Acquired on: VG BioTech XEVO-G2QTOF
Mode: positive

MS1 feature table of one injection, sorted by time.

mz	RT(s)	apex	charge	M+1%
303.187	413	2.9e2	-	-
274.618	413	6.3e2	-	-
283.629	413	6.1e2	-	-
759.843	413	3.7e2	2	64
507.239	413	2.9e2	-	-
247.149	413	5.9e2	-	-
996.517	413	7.6e2	1	35
990.571	413	4.1e2	-	-
263.144	413	3.9e2	-	-
957.536	413	3.3e2	-	-
993.017	413	3.3e2	-	-
155.086	413	3.0e2	-	-
571.331	413	2.8e2	-	-
126.100	413	4.9e2	-	-
173.097	414	7.8e2	-	-
749.880	414	5.0e2	-	-
760.358	414	4.8e2	1	43
1003.505	414	4.8e2	1	37
497.724	414	4.2e2	2	99
453.254	414	3.6e2	-	-
1000.497	414	3.6e2	-	-
397.211	414	3.4e2	-	-
107.084	414	3.3e2	-	-
518.302	414	3.1e2	-	-
1014.491	414	5.2e2	-	-
760.372	414	4.2e2	-	-
955.554	414	4.1e2	-	-
239.144	414	3.2e2	-	-
991.569	414	3.2e2	-	-
1034.605	414	2.8e2	-	-
757.361	414	6.7e2	-	-
275.122	414	3.0e2	-	-
749.377	414	6.5e2	-	-
992.491	414	3.5e2	2	129
304.620	414	6.4e2	-	-
996.495	414	4.9e2	-	-
303.186	414	3.7e2	-	-
472.266	414	3.2e2	-	-
171.084	414	6.3e2	-	-
757.868	414	5.2e2	-	-
518.311	414	3.6e2	-	-
1065.427	414	3.3e2	-	-
1000.991	414	3.2e2	-	-
1002.991	414	7.8e2	2	70
531.317	414	3.8e2	-	-
634.320	414	3.1e2	-	-
303.117	414	2.8e2	-	-
759.867	414	7.8e2	-	-
266.631	414	6.0e2	-	-
151.075	414	4.2e2	-	-
305.117	414	5.6e2	-	-
990.571	414	3.2e2	-	-
514.731	414	3.2e2	-	-
416.231	414	2.9e2	-	-
530.313	415	6.6e2	-	-
285.103	415	3.7e2	-	-
263.088	415	3.3e2	-	-
124.083	415	2.9e2	-	-
281.152	415	6.0e2	-	-
171.079	415	5.3e2	-	-
527.227	415	4.6e2	-	-
292.614	415	3.4e2	-	-
750.370	415	2.9e2	-	-
506.744	415	5.5e2	-	-
497.216	415	5.5e2	2	51
509.251	415	4.6e2	1	42
1019.578	415	4.4e2	-	-
281.157	415	4.3e2	-	-
285.178	415	4.0e2	-	-
976.571	415	5.5e2	-	-
760.345	415	3.8e2	-	-
247.151	415	3.4e2	-	-
997.493	415	3.2e2	-	-
498.216	415	3.2e2	-	-
506.730	415	4.7e2	-	-
228.195	415	4.4e2	-	-
274.618	415	4.5e2	-	-
530.321	415	5.0e2	-	-
285.109	415	4.5e2	-	-
938.518	415	3.8e2	-	-
527.218	415	3.1e2	-	-
516.222	416	3.4e2	-	-
1018.584	416	5.4e2	-	-
283.105	416	3.4e2	-	-
274.622	416	3.3e2	-	-
275.121	416	2.9e2	-	-
1013.472	416	5.9e2	1	44
515.225	416	4.8e2	-	-
228.194	416	6.5e2	-	-
937.526	416	4.0e2	-	-
509.248	416	3.0e2	-	-
415.220	416	2.9e2	-	-
283.623	416	4.4e2	-	-
284.613	416	3.0e2	-	-
284.600	417	7.0e2	-	-
434.244	417	4.2e2	-	-
266.160	417	2.9e2	-	-
228.199	417	3.3e2	-	-
284.104	417	3.2e2	-	-
90.507	417	3.0e2	-	-
